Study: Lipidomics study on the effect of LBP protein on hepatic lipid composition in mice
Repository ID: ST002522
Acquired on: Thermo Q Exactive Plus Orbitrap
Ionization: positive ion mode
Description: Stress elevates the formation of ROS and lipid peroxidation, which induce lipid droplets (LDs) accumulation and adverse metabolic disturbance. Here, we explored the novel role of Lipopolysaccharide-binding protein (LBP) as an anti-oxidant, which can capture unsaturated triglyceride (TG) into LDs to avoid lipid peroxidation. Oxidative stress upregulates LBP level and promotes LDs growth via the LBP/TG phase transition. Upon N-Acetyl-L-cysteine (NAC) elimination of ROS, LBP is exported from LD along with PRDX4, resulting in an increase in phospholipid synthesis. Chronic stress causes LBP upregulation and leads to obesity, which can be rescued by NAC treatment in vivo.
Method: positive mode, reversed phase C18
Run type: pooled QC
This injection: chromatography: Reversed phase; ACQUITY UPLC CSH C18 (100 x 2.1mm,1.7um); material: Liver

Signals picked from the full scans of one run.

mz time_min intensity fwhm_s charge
810.6057 23.61 3.2e6 8 -
784.5883 23.61 3.1e6 8 -
274.2755 23.61 3.0e6 5 -
513.8459 23.61 2.0e6 5 -
573.9036 23.61 1.8e6 10 -
415.2138 23.61 1.1e6 5 -
223.9897 23.61 7.9e5 5 -
243.0208 23.61 6.6e5 5 -
526.4346 23.61 5.0e5 7 -
482.4081 23.61 4.8e5 7 -
296.2598 23.61 4.2e5 5 -
342.3384 23.61 3.9e5 5 -
570.4610 23.61 3.9e5 5 -
758.5734 23.75 4.2e5 7 -
758.5733 23.91 5.2e6 4 1
782.5733 23.91 3.7e6 4 1
760.5881 23.91 3.6e6 4 1
806.5735 23.91 2.9e6 4 -
786.6043 23.91 2.1e6 4 -
810.6047 23.91 1.9e6 4 -
784.5874 23.91 1.5e6 4 -
